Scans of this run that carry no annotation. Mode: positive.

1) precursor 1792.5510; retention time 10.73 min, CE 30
81.0699 / 3; 83.0856 / 1; 95.0851 / 1; 100.8590 / 3; 100.8670 / 1; 304.1899 / 2; 304.2328 / 3; 603.5345 / 6; 625.5161 / 8; 881.7543 / 6; 882.7549 / 3; 883.7607 / 1; 907.7728 / 100; 931.7582 / 3; 932.7759 / 9; 933.7865 / 17; 958.7797 / 3; 959.7864 / 1

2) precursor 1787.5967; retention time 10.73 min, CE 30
81.0700 / 5; 83.0852 / 6; 95.0853 / 11; 97.1012 / 6; 107.0850 / 2; 109.1007 / 7; 111.1168 / 3; 121.1008 / 4; 135.1166 / 4; 265.2520 / 4; 304.1982 / 11; 339.2881 / 2; 577.5176 / 8; 603.5349 / 100; 603.6467 / 3; 605.5451 / 3; 629.5487 / 7; 713.7709 / 2

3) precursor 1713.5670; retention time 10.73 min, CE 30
81.0701 / 19; 83.0858 / 14; 95.0856 / 21; 115.9989 / 12; 121.1011 / 14; 301.8308 / 11; 304.2121 / 80; 382.5633 / 12; 404.7901 / 12; 551.5042 / 19; 577.5172 / 25; 578.5253 / 100; 579.5282 / 78; 580.5255 / 17; 604.5360 / 23; 605.5488 / 20; 713.7964 / 16; 1276.0459 / 12

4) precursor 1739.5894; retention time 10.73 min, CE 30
81.0698 / 30; 83.0854 / 16; 95.0853 / 29; 97.1010 / 10; 135.1172 / 9; 265.2511 / 9; 304.2001 / 27; 577.5227 / 61; 578.5231 / 100; 579.5275 / 75; 580.5287 / 12; 603.5320 / 27; 604.5403 / 71; 605.5419 / 54; 606.5464 / 24; 710.7507 / 9; 905.7505 / 11; 1076.5096 / 8

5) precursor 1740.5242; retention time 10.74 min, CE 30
81.0699 / 5; 83.0856 / 6; 95.0853 / 7; 98.0802 / 4; 109.1009 / 4; 577.5190 / 7; 578.5238 / 4; 599.4999 / 10; 600.5029 / 6; 603.5328 / 5; 625.5180 / 7; 626.5199 / 4; 855.7410 / 19; 856.7454 / 18; 881.7565 / 98; 882.7595 / 100; 907.7727 / 38; 908.7757 / 37

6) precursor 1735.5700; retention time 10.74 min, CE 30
71.0856 / 8; 81.0699 / 19; 83.0856 / 17; 85.1011 / 5; 95.0855 / 23; 97.1012 / 12; 109.1012 / 12; 111.1169 / 4; 121.1014 / 8; 123.1168 / 6; 135.1169 / 8; 265.2521 / 11; 551.5032 / 11; 552.5066 / 5; 577.5190 / 100; 578.5225 / 51; 603.5342 / 77; 604.5380 / 44

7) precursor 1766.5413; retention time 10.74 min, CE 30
81.0699 / 6; 83.0856 / 6; 95.0854 / 8; 97.1015 / 4; 109.1011 / 5; 121.1016 / 4; 577.5168 / 7; 599.5013 / 8; 600.5066 / 5; 603.5356 / 11; 604.5416 / 6; 625.5153 / 19; 626.5209 / 8; 881.7563 / 74; 882.7603 / 69; 907.7728 / 100; 908.7758 / 99; 934.7943 / 4

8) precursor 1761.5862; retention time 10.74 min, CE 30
81.0699 / 13; 83.0855 / 8; 93.0700 / 3; 95.0855 / 15; 97.1013 / 7; 109.1011 / 8; 111.1171 / 4; 121.1012 / 7; 135.1168 / 5; 149.1324 / 4; 265.2520 / 7; 575.5056 / 3; 577.5189 / 48; 578.5222 / 26; 603.5344 / 100; 604.5375 / 52; 629.5532 / 4; 630.5539 / 3

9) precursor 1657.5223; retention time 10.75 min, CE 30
73.6064 / 14; 94.8332 / 14; 112.8639 / 18; 202.1604 / 15; 274.3918 / 14; 304.2159 / 100; 308.2896 / 15; 551.5020 / 55; 552.5116 / 18; 573.9130 / 15; 577.5195 / 23; 630.8969 / 16; 713.8184 / 22; 929.7325 / 19; 1347.8442 / 16

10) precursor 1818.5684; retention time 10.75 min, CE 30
95.0851 / 3; 97.6886 / 3; 140.5615 / 3; 141.5354 / 3; 234.6536 / 3; 304.2247 / 13; 392.4788 / 3; 603.5366 / 6; 625.5189 / 10; 882.7582 / 4; 907.7692 / 65; 931.7678 / 5; 932.7673 / 10; 933.7866 / 100; 957.7830 / 12; 958.7928 / 23; 959.7817 / 16; 984.7976 / 12

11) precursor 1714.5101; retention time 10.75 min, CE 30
81.0699 / 4; 83.0855 / 4; 95.0855 / 7; 97.9686 / 3; 98.0800 / 4; 551.5042 / 3; 577.5193 / 10; 578.5220 / 5; 599.5002 / 11; 600.5052 / 5; 603.5366 / 3; 625.5156 / 4; 855.7405 / 66; 856.7438 / 62; 881.7560 / 97; 882.7596 / 100; 907.7736 / 7; 908.7698 / 6

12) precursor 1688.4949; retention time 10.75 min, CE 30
81.0699 / 3; 95.0789 / 3; 95.0857 / 8; 109.1011 / 3; 304.2256 / 4; 551.5037 / 4; 573.4852 / 4; 577.5184 / 11; 578.5225 / 7; 599.5002 / 14; 600.5031 / 4; 829.7173 / 10; 830.7247 / 9; 855.7414 / 100; 855.9288 / 3; 856.7434 / 96; 881.7590 / 27; 882.7569 / 31

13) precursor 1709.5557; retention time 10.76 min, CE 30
71.0856 / 9; 81.0699 / 13; 83.0856 / 11; 85.1013 / 6; 95.0855 / 17; 97.1014 / 8; 109.1015 / 10; 121.1010 / 6; 135.1169 / 5; 265.2542 / 6; 549.4884 / 5; 551.5026 / 29; 552.5072 / 13; 577.5189 / 100; 578.5224 / 49; 579.5354 / 5; 603.5347 / 32; 604.5375 / 18

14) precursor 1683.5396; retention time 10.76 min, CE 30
71.0856 / 11; 81.0698 / 14; 83.0855 / 11; 85.1011 / 6; 95.0854 / 22; 97.1011 / 5; 109.1011 / 6; 121.1008 / 5; 304.2047 / 13; 549.4853 / 5; 551.5029 / 58; 552.5070 / 29; 577.5186 / 100; 578.5217 / 48; 579.5340 / 6; 603.5416 / 4; 604.5328 / 4; 710.8157 / 5

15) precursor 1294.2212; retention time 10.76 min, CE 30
71.8872 / 13; 86.0863 / 12; 142.0985 / 13; 147.1174 / 17; 304.2177 / 100; 369.3524 / 94; 370.3554 / 30; 439.3878 / 15; 442.7112 / 14; 713.7358 / 18

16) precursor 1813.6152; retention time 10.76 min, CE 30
75.5545 / 12; 81.0699 / 18; 83.0855 / 17; 95.0859 / 21; 97.1014 / 14; 115.3883 / 12; 121.1014 / 23; 135.1168 / 17; 135.9425 / 12; 304.2043 / 68; 422.8288 / 13; 601.5143 / 18; 603.5335 / 100; 604.5382 / 53; 629.5485 / 55; 630.5500 / 28; 1016.9598 / 12; 1123.1768 / 12

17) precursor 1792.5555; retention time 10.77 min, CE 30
81.0698 / 4; 83.0856 / 3; 95.0856 / 4; 97.1014 / 2; 100.8591 / 4; 100.9706 / 4; 109.1015 / 3; 603.5330 / 9; 604.5363 / 5; 625.5185 / 11; 626.5204 / 8; 651.5314 / 3; 881.7571 / 9; 882.7605 / 9; 907.7722 / 100; 908.7758 / 99; 933.7863 / 18; 934.7919 / 20

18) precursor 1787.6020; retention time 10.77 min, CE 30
81.0699 / 17; 83.0856 / 12; 95.0855 / 21; 97.1013 / 10; 109.1013 / 10; 121.1013 / 8; 135.1166 / 8; 265.2529 / 9; 577.5190 / 12; 578.5211 / 5; 601.5192 / 12; 602.5206 / 7; 603.5345 / 100; 604.5373 / 52; 605.5492 / 10; 606.5544 / 6; 629.5496 / 16; 630.5551 / 6

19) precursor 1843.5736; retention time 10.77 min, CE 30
92.2262 / 12; 95.5408 / 15; 117.1072 / 15; 154.6275 / 14; 236.7763 / 16; 304.2151 / 64; 547.7217 / 16; 907.7728 / 20; 908.7728 / 19; 957.7815 / 100; 958.7809 / 69; 983.7961 / 72; 984.7939 / 91; 1723.4413 / 18

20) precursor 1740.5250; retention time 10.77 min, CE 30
81.0699 / 5; 83.0856 / 4; 95.0850 / 6; 97.9686 / 4; 98.0802 / 4; 109.1012 / 3; 577.5184 / 6; 599.5005 / 8; 600.5017 / 4; 603.5330 / 5; 625.5147 / 6; 626.5229 / 3; 855.7401 / 17; 856.7448 / 15; 881.7562 / 97; 882.7596 / 100; 907.7718 / 37; 908.7759 / 39

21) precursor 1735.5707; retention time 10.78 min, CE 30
71.0856 / 12; 81.0700 / 27; 83.0856 / 20; 85.1013 / 11; 95.0855 / 30; 97.1012 / 13; 109.1012 / 19; 121.1012 / 13; 265.2523 / 11; 551.5049 / 11; 575.5040 / 15; 576.5078 / 10; 577.5191 / 100; 578.5229 / 54; 579.5323 / 11; 603.5340 / 80; 604.5378 / 41; 605.5511 / 10

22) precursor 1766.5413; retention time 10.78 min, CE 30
81.0698 / 4; 83.0855 / 3; 95.0855 / 4; 100.8591 / 4; 100.9706 / 4; 577.5178 / 4; 599.4999 / 5; 600.5082 / 3; 603.5343 / 8; 604.5388 / 4; 625.5164 / 12; 626.5214 / 6; 881.7562 / 72; 882.7595 / 69; 907.7723 / 96; 908.7754 / 100; 933.7830 / 6; 934.7906 / 7

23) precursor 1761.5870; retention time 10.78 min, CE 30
71.0854 / 9; 81.0699 / 25; 83.0855 / 17; 95.0855 / 32; 97.1012 / 14; 109.1012 / 14; 121.1012 / 11; 123.1165 / 8; 135.1168 / 12; 265.2521 / 11; 575.5043 / 12; 577.5186 / 52; 578.5220 / 29; 601.5185 / 14; 603.5345 / 100; 604.5375 / 59; 605.5486 / 17; 606.5541 / 9

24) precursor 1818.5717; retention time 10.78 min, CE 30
81.0699 / 4; 95.0855 / 4; 103.7502 / 3; 304.1942 / 5; 603.5338 / 7; 604.5361 / 3; 625.5160 / 10; 626.5129 / 3; 629.5387 / 3; 630.5505 / 3; 651.5297 / 8; 710.9529 / 3; 907.7704 / 59; 908.7747 / 68; 933.7880 / 100; 934.7914 / 97; 959.7883 / 7; 960.8005 / 7

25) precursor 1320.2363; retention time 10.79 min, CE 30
76.9431 / 25; 198.9259 / 30; 304.1968 / 100; 304.2325 / 33; 369.3513 / 93; 370.3516 / 38; 710.6770 / 45; 881.2778 / 28

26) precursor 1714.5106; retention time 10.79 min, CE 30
80.6833 / 3; 83.0855 / 3; 95.0856 / 4; 97.1011 / 3; 97.9692 / 3; 166.4389 / 3; 304.2117 / 14; 420.5192 / 3; 577.5206 / 3; 578.5247 / 5; 599.4993 / 5; 600.5067 / 2; 855.7418 / 48; 856.7425 / 49; 881.7571 / 86; 882.7604 / 100; 907.7713 / 3; 908.7721 / 4

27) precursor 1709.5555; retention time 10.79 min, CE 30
71.0857 / 11; 81.0698 / 16; 83.0854 / 12; 95.0856 / 30; 97.1012 / 10; 121.1009 / 11; 304.1898 / 19; 304.2310 / 35; 551.5026 / 27; 575.5007 / 9; 577.5186 / 100; 578.5262 / 55; 579.5354 / 15; 603.5317 / 34; 604.5347 / 12; 605.5472 / 12; 1558.6554 / 9; 1595.3518 / 9

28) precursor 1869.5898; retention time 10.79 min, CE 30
131.6410 / 8; 175.1425 / 7; 287.2843 / 8; 292.2934 / 8; 304.2211 / 30; 500.9548 / 8; 677.5563 / 11; 742.3578 / 10; 747.6384 / 9; 907.7554 / 14; 908.7692 / 32; 957.7867 / 16; 958.7873 / 31; 983.7986 / 77; 984.8087 / 100; 1009.8113 / 36; 1010.8126 / 48; 1136.7609 / 9

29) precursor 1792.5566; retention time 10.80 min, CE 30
81.0700 / 5; 83.0855 / 3; 95.0856 / 6; 100.8591 / 3; 100.9706 / 3; 109.1015 / 4; 304.2103 / 4; 603.5338 / 6; 623.5045 / 3; 625.5156 / 8; 626.5187 / 4; 651.5284 / 4; 881.7559 / 13; 882.7609 / 13; 907.7722 / 100; 908.7757 / 98; 933.7884 / 30; 934.7902 / 28

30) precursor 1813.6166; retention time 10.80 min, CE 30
81.0699 / 53; 83.0855 / 13; 93.0702 / 15; 95.0856 / 46; 97.1013 / 19; 109.1014 / 21; 135.1172 / 13; 304.2228 / 44; 577.5192 / 13; 601.5171 / 41; 602.5234 / 13; 603.5331 / 100; 604.5377 / 51; 605.5519 / 19; 629.5496 / 89; 630.5543 / 42; 631.5696 / 14; 710.7405 / 14

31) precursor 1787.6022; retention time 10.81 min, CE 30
81.0700 / 30; 83.0855 / 21; 95.0856 / 42; 97.1012 / 19; 109.1013 / 28; 121.1012 / 14; 123.1171 / 12; 135.1165 / 14; 577.5178 / 29; 578.5216 / 12; 601.5198 / 40; 602.5187 / 18; 603.5362 / 100; 604.5385 / 57; 605.5508 / 30; 606.5532 / 20; 629.5488 / 24; 630.5507 / 12

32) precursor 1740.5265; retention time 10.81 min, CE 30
71.0853 / 3; 81.0698 / 7; 83.0853 / 3; 85.1014 / 3; 95.0854 / 10; 97.9691 / 2; 109.1011 / 6; 304.2265 / 8; 599.5002 / 9; 600.5035 / 3; 625.5158 / 7; 713.9345 / 3; 855.7410 / 18; 856.7412 / 16; 881.7565 / 100; 882.7595 / 84; 907.7725 / 44; 908.7741 / 44

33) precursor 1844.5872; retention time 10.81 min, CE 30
81.0698 / 4; 95.0857 / 5; 231.3695 / 4; 260.0508 / 4; 304.2108 / 20; 310.9714 / 4; 625.5126 / 5; 629.5474 / 5; 651.5280 / 6; 710.8043 / 4; 907.7694 / 25; 908.7731 / 23; 933.7866 / 99; 934.7923 / 100; 958.7778 / 6; 959.8098 / 53; 960.8077 / 45

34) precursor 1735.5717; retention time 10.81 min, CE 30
71.0855 / 15; 81.0699 / 44; 83.0858 / 24; 95.0856 / 48; 97.1012 / 18; 109.1014 / 19; 111.4481 / 12; 304.2226 / 47; 363.1756 / 13; 552.5052 / 13; 575.5021 / 41; 577.5204 / 85; 578.5214 / 40; 579.5341 / 12; 580.5406 / 17; 603.5304 / 100; 604.5378 / 44; 605.5507 / 22

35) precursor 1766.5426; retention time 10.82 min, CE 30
81.0699 / 4; 83.0856 / 3; 95.0854 / 6; 100.8594 / 3; 100.9708 / 4; 109.1013 / 4; 304.2142 / 6; 599.4973 / 4; 603.5298 / 4; 625.5160 / 7; 626.5208 / 5; 855.7341 / 2; 881.7565 / 62; 882.7606 / 61; 907.7726 / 93; 908.7761 / 100; 933.7879 / 11; 934.7853 / 11

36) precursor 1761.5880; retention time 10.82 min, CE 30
81.0699 / 26; 83.0853 / 9; 95.0858 / 48; 121.1010 / 9; 304.1919 / 12; 304.2316 / 11; 575.5007 / 11; 577.5223 / 49; 578.5248 / 13; 579.5294 / 12; 601.5159 / 30; 603.5335 / 100; 604.5352 / 47; 605.5496 / 34; 606.5518 / 20; 629.5488 / 12; 630.5533 / 8; 710.7920 / 9

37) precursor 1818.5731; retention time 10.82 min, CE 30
81.0700 / 8; 83.0859 / 3; 95.0857 / 7; 103.7507 / 3; 103.8621 / 3; 304.2137 / 10; 603.5331 / 3; 625.5075 / 5; 629.5482 / 3; 651.5316 / 9; 882.7614 / 3; 907.7697 / 63; 908.7771 / 71; 933.5715 / 3; 933.7881 / 96; 934.7913 / 100; 959.8035 / 13; 960.8105 / 12

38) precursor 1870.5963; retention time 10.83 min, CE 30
184.3170 / 9; 230.9505 / 11; 244.8956 / 10; 263.0996 / 9; 304.1941 / 35; 500.8616 / 9; 710.7051 / 11; 908.7759 / 12; 933.7896 / 100; 934.7784 / 12; 946.2145 / 10; 958.7877 / 12; 959.8007 / 87; 983.7983 / 30; 984.7948 / 67; 985.8008 / 48; 1011.8432 / 11; 1512.4023 / 9

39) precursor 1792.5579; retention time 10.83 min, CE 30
81.0697 / 5; 95.0856 / 6; 100.8594 / 3; 100.9712 / 2; 109.1014 / 2; 304.2045 / 7; 599.4976 / 2; 603.5325 / 4; 623.4941 / 4; 625.5131 / 5; 651.5325 / 7; 652.5327 / 2; 881.7593 / 17; 882.7612 / 21; 907.7725 / 94; 908.7761 / 100; 933.7870 / 44; 934.7918 / 46

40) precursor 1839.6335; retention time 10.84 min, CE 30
81.0698 / 31; 83.0853 / 21; 93.0702 / 15; 95.0853 / 57; 107.0852 / 17; 109.1013 / 20; 135.1165 / 20; 304.1916 / 32; 577.5223 / 18; 603.5327 / 53; 604.5389 / 17; 605.5541 / 19; 629.5514 / 100; 630.5504 / 26; 655.5626 / 57; 710.7303 / 25; 955.9331 / 17; 1679.9113 / 16

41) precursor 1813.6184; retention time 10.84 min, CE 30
81.0699 / 65; 95.0856 / 66; 97.1016 / 26; 109.1010 / 53; 109.2712 / 18; 304.1992 / 58; 401.4101 / 18; 415.7014 / 19; 577.5223 / 24; 601.5224 / 34; 603.5334 / 97; 604.5340 / 23; 605.5455 / 33; 606.5529 / 25; 628.5343 / 18; 629.5493 / 100; 630.5591 / 57; 1671.7283 / 18

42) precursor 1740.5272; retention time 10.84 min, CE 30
72.8889 / 11; 102.7766 / 11; 144.7088 / 10; 153.4467 / 11; 230.1875 / 18; 304.2015 / 62; 398.6562 / 10; 510.8305 / 10; 540.1790 / 10; 694.9948 / 13; 713.7702 / 18; 855.7377 / 24; 856.7483 / 35; 881.7647 / 74; 882.7570 / 81; 907.7791 / 97; 908.7845 / 100; 1017.7598 / 12

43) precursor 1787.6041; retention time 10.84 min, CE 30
81.0700 / 34; 83.0856 / 20; 95.0856 / 64; 97.1010 / 22; 107.0860 / 20; 109.1010 / 29; 304.1931 / 45; 304.2323 / 31; 577.5218 / 79; 578.5205 / 24; 601.5195 / 73; 603.5339 / 100; 604.5345 / 66; 605.5410 / 24; 606.5668 / 24; 629.5441 / 83; 630.5576 / 29; 710.7803 / 22

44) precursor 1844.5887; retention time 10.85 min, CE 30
81.0699 / 3; 83.0856 / 3; 95.0856 / 6; 103.7501 / 3; 103.8620 / 2; 121.1015 / 2; 304.2182 / 7; 627.5312 / 2; 629.5448 / 2; 651.5356 / 2; 677.5420 / 2; 907.7714 / 16; 908.7756 / 16; 933.7892 / 100; 933.9742 / 2; 934.7907 / 97; 959.8014 / 26; 960.8038 / 28

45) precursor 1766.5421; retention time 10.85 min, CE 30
70.9626 / 4; 81.0702 / 4; 95.0855 / 6; 97.1021 / 4; 109.1007 / 4; 121.3955 / 4; 222.4818 / 4; 291.1868 / 4; 304.2086 / 20; 651.5363 / 4; 855.7411 / 8; 856.7284 / 7; 881.7565 / 48; 882.7499 / 43; 907.7718 / 95; 908.7763 / 100; 933.7920 / 41; 934.7869 / 49

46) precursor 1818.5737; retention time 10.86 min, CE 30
81.0700 / 6; 95.0855 / 3; 103.7505 / 2; 103.8614 / 3; 304.1951 / 5; 651.5289 / 7; 652.5331 / 6; 881.7498 / 3; 882.7588 / 3; 907.5701 / 2; 907.7726 / 77; 908.5684 / 2; 908.7749 / 68; 933.5720 / 2; 933.7885 / 100; 934.7902 / 98; 959.8118 / 13; 960.8148 / 13

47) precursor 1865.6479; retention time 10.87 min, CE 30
95.0855 / 26; 101.4823 / 16; 105.6839 / 15; 106.4379 / 14; 109.1010 / 18; 117.8890 / 14; 130.1951 / 14; 304.2100 / 60; 361.5012 / 16; 577.5182 / 25; 603.5330 / 68; 604.5399 / 19; 627.5333 / 24; 629.5481 / 58; 655.5662 / 100; 656.5676 / 61; 710.7627 / 19; 1599.1366 / 16

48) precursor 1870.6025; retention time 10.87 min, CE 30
81.0701 / 2; 95.0852 / 3; 106.6405 / 3; 106.7524 / 3; 109.1014 / 3; 304.1979 / 7; 599.4984 / 3; 655.5629 / 5; 677.5554 / 6; 678.5406 / 4; 933.5764 / 3; 933.7860 / 76; 934.7919 / 75; 959.8051 / 97; 960.8071 / 100; 986.7997 / 4; 1445.5804 / 2; 1586.4613 / 3

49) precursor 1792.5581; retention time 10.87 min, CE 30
95.0854 / 3; 193.0909 / 4; 216.1457 / 3; 304.1987 / 22; 651.5278 / 6; 713.8282 / 7; 881.7601 / 27; 882.7557 / 26; 907.7699 / 100; 908.7764 / 91; 933.7879 / 62; 934.7880 / 74; 959.8052 / 7; 960.8074 / 7; 1022.3486 / 4; 1089.6729 / 4; 1288.2968 / 4; 1543.0297 / 4

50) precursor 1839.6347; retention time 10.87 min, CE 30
79.0544 / 18; 81.0699 / 21; 83.0858 / 37; 93.0700 / 39; 95.0856 / 44; 109.1014 / 35; 121.1014 / 21; 304.2036 / 47; 317.2842 / 16; 577.5155 / 58; 578.5186 / 19; 603.5281 / 22; 605.5496 / 15; 627.5336 / 20; 629.5511 / 100; 630.5527 / 41; 655.5616 / 51; 656.5637 / 22

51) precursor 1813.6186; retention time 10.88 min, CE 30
81.0699 / 81; 83.0854 / 26; 93.0701 / 28; 95.0854 / 91; 107.0852 / 23; 109.1006 / 28; 121.1013 / 26; 135.1165 / 24; 277.9193 / 16; 304.1981 / 45; 577.5148 / 65; 579.5350 / 18; 603.5314 / 25; 605.5525 / 25; 629.5477 / 100; 630.5500 / 60; 655.5701 / 28; 1478.0347 / 17

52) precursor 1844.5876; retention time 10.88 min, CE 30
81.0699 / 4; 95.0854 / 3; 103.7498 / 2; 103.8614 / 2; 304.2022 / 5; 577.5173 / 4; 599.4943 / 4; 651.5331 / 5; 652.5348 / 2; 655.5618 / 2; 677.5490 / 7; 678.5450 / 4; 907.7701 / 15; 908.7760 / 15; 933.7879 / 100; 934.7911 / 94; 959.8045 / 26; 960.8073 / 27

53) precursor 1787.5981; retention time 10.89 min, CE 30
71.1692 / 10; 104.9013 / 11; 119.0233 / 11; 181.6478 / 10; 223.2490 / 11; 304.1888 / 20; 304.2298 / 21; 410.0132 / 11; 629.5478 / 15; 710.7687 / 13; 875.7836 / 15; 901.4552 / 12; 933.7811 / 49; 934.7880 / 100; 935.7935 / 43; 948.9759 / 15; 1099.8628 / 11; 1530.6719 / 13

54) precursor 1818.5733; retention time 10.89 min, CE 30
81.0700 / 4; 93.0704 / 4; 95.0857 / 9; 135.1175 / 3; 304.2100 / 12; 501.8922 / 3; 651.5322 / 4; 652.5305 / 3; 677.5492 / 4; 881.7520 / 4; 882.7575 / 3; 907.7727 / 86; 908.7761 / 86; 933.7887 / 100; 934.7892 / 100; 959.8000 / 14; 960.8007 / 15; 1573.9956 / 3

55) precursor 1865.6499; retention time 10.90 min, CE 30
70.7125 / 14; 81.0701 / 68; 83.0856 / 25; 93.0702 / 26; 95.0857 / 57; 107.0859 / 13; 109.1014 / 18; 121.1012 / 18; 123.1171 / 14; 135.1175 / 19; 304.1918 / 26; 304.2299 / 29; 317.2850 / 17; 603.5309 / 54; 605.5546 / 17; 629.5479 / 68; 655.5704 / 100; 656.5682 / 67

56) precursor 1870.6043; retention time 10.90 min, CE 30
81.0699 / 4; 95.0855 / 4; 103.7498 / 2; 106.6413 / 2; 106.7524 / 3; 304.2106 / 9; 499.4910 / 2; 649.5181 / 2; 651.5286 / 3; 655.5638 / 3; 677.5457 / 8; 678.5507 / 2; 933.7888 / 78; 934.7911 / 69; 959.8049 / 91; 960.8065 / 100; 985.8245 / 3; 986.8075 / 2

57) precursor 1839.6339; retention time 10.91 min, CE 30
79.5964 / 13; 81.0700 / 51; 93.0699 / 25; 95.0852 / 75; 97.1012 / 21; 105.1366 / 18; 109.1008 / 24; 115.5067 / 15; 121.1015 / 32; 244.6044 / 15; 300.4568 / 14; 304.2174 / 100; 577.5197 / 32; 629.5465 / 65; 630.5544 / 24; 655.5681 / 72; 656.5673 / 21; 713.7521 / 26

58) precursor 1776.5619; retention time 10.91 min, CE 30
70.7868 / 13; 107.7803 / 12; 111.9809 / 14; 112.2995 / 14; 137.2940 / 13; 164.5030 / 14; 164.5600 / 14; 195.8920 / 14; 304.2037 / 73; 523.2632 / 13; 865.7552 / 52; 866.7625 / 62; 933.7830 / 92; 934.7930 / 100; 959.8082 / 99; 960.8017 / 90; 1183.8621 / 15; 1208.8336 / 13

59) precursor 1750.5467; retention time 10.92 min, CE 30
95.0854 / 8; 193.7662 / 8; 299.3463 / 9; 304.2024 / 47; 344.5174 / 8; 628.5360 / 8; 683.3679 / 9; 713.8488 / 9; 807.9895 / 9; 839.7385 / 31; 840.7438 / 17; 907.7805 / 9; 908.7757 / 9; 933.7831 / 90; 934.7868 / 100; 959.7997 / 34; 960.7944 / 25; 1439.2952 / 8

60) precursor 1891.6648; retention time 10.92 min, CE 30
79.9862 / 17; 81.0699 / 23; 95.0860 / 31; 103.7414 / 14; 109.1012 / 20; 135.1174 / 18; 204.0993 / 16; 252.5637 / 15; 304.1977 / 100; 491.6726 / 16; 603.5330 / 32; 655.5643 / 35; 656.5700 / 20; 959.9622 / 18

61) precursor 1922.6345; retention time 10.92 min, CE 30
74.1889 / 7; 81.0698 / 7; 92.8957 / 8; 95.0856 / 11; 201.2543 / 7; 292.1579 / 8; 304.2161 / 32; 432.2206 / 7; 543.6077 / 7; 622.5781 / 8; 710.7733 / 9; 908.3385 / 8; 959.8034 / 85; 960.8045 / 63; 985.8161 / 100; 986.8237 / 100; 1011.8248 / 8; 1012.8293 / 9

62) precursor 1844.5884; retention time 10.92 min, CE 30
81.0703 / 3; 95.0856 / 10; 107.0856 / 3; 109.1016 / 3; 304.1922 / 6; 304.2304 / 5; 627.5375 / 3; 649.5178 / 5; 651.5308 / 9; 655.5641 / 4; 677.5511 / 10; 678.5499 / 4; 907.7811 / 18; 908.7715 / 13; 933.7869 / 100; 934.7924 / 99; 959.8051 / 27; 960.8105 / 29

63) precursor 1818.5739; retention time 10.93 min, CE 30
85.9832 / 11; 148.1235 / 10; 149.2316 / 12; 176.2000 / 10; 304.1927 / 22; 304.2335 / 19; 710.7106 / 14; 860.8729 / 13; 907.7657 / 54; 908.7770 / 53; 933.7817 / 95; 934.7927 / 100; 959.7972 / 44; 960.8029 / 44; 1349.9301 / 10; 1360.3073 / 12; 1445.9419 / 11

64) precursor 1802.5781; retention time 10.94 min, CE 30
73.8591 / 8; 102.0156 / 7; 143.5554 / 7; 221.7887 / 7; 304.1911 / 14; 304.2255 / 15; 333.7816 / 8; 355.1792 / 8; 574.5617 / 8; 677.5381 / 9; 773.7213 / 8; 865.7527 / 36; 866.7724 / 26; 934.7999 / 13; 959.8109 / 92; 960.8114 / 100; 985.8163 / 11; 1163.6129 / 9

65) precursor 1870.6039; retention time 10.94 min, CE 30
95.0855 / 3; 106.6407 / 3; 106.7526 / 3; 304.1825 / 3; 304.2243 / 11; 649.5148 / 3; 650.5172 / 3; 677.5443 / 7; 678.5508 / 3; 678.9586 / 2; 713.9084 / 4; 933.7888 / 94; 934.7881 / 69; 959.5875 / 4; 959.8032 / 100; 960.8076 / 99; 985.8184 / 3; 986.8140 / 7

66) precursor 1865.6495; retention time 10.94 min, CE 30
81.0698 / 100; 85.1013 / 28; 95.0852 / 55; 97.1010 / 28; 105.0697 / 29; 109.1014 / 53; 194.2480 / 29; 304.1853 / 46; 304.2215 / 96; 492.1971 / 30; 579.5340 / 30; 605.5507 / 80; 606.5463 / 31; 653.5422 / 36; 654.5479 / 27; 655.5620 / 57; 656.5648 / 57; 710.8201 / 39

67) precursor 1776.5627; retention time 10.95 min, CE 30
70.8241 / 10; 77.1377 / 9; 106.5201 / 9; 151.6199 / 9; 271.9439 / 9; 350.9037 / 10; 405.5750 / 8; 840.7483 / 12; 865.7475 / 14; 866.7579 / 16; 933.7767 / 53; 934.7881 / 76; 959.8048 / 79; 960.8057 / 100; 970.9155 / 11; 1047.8890 / 11

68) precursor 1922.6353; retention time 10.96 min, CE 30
71.4948 / 6; 109.2552 / 6; 113.6599 / 7; 304.2136 / 46; 503.8219 / 7; 713.9202 / 11; 959.8043 / 98; 960.8118 / 84; 985.8164 / 96; 986.8256 / 100; 1011.8207 / 11; 1012.8278 / 10

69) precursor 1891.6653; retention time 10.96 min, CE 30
77.8033 / 19; 81.0698 / 39; 83.0855 / 23; 92.3566 / 19; 95.0851 / 31; 109.1014 / 24; 109.1342 / 22; 112.2439 / 22; 135.1173 / 22; 140.3285 / 27; 232.0321 / 22; 260.0706 / 20; 304.2023 / 100; 605.5526 / 29; 653.5526 / 41; 710.7711 / 32; 807.0709 / 24; 998.1419 / 21

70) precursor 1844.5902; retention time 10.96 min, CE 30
95.0857 / 4; 120.5990 / 3; 194.5382 / 3; 200.7055 / 4; 304.2290 / 8; 341.8733 / 3; 613.5204 / 4; 628.5369 / 4; 677.5560 / 5; 710.7939 / 4; 716.0220 / 4; 907.7714 / 32; 908.7809 / 31; 933.7896 / 90; 934.7897 / 100; 959.8014 / 46; 960.8064 / 60; 1570.3185 / 4

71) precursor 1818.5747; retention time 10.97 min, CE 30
114.6814 / 7; 136.6552 / 5; 149.4277 / 6; 211.3923 / 6; 212.9833 / 6; 215.4575 / 5; 241.4574 / 6; 300.4112 / 6; 304.2053 / 34; 579.5334 / 7; 664.9784 / 6; 907.7639 / 61; 908.7751 / 64; 933.7856 / 100; 934.7894 / 90; 959.7947 / 8; 960.7946 / 12

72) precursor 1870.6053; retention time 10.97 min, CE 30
81.0699 / 4; 95.0855 / 4; 106.7524 / 3; 106.7596 / 3; 109.1011 / 3; 304.1998 / 8; 605.5454 / 3; 627.5291 / 3; 675.5335 / 3; 677.5483 / 3; 678.5554 / 3; 908.7773 / 3; 933.7888 / 72; 934.7905 / 63; 959.8040 / 86; 960.8067 / 100; 985.8260 / 14; 986.8183 / 18

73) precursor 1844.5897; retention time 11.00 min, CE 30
81.0704 / 4; 81.7622 / 3; 90.3743 / 3; 100.4343 / 3; 107.5560 / 3; 186.6504 / 4; 304.1929 / 9; 304.2341 / 7; 454.8815 / 3; 710.7061 / 4; 863.8814 / 4; 907.7743 / 20; 908.7740 / 20; 933.7869 / 97; 934.7917 / 100; 959.8049 / 43; 960.8038 / 41; 1150.4685 / 4

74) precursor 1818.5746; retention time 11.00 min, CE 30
78.3625 / 5; 90.6824 / 5; 92.2910 / 5; 95.0857 / 6; 107.8533 / 5; 153.1134 / 5; 181.2386 / 6; 206.5505 / 5; 304.2246 / 30; 366.4484 / 5; 511.4359 / 6; 713.7037 / 6; 907.7716 / 79; 908.7664 / 54; 933.7878 / 78; 934.7878 / 100

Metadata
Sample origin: Homo sapiens
MS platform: Thermo Q Exactive HF hybrid Orbitrap
Run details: treatment: fatty acid supplementation; material: iPSC-derived cardiomyocytes; genotype: HADHA mutant; time: 12 days; method: reversed phase C18, positive mode; mass range: highmz
Data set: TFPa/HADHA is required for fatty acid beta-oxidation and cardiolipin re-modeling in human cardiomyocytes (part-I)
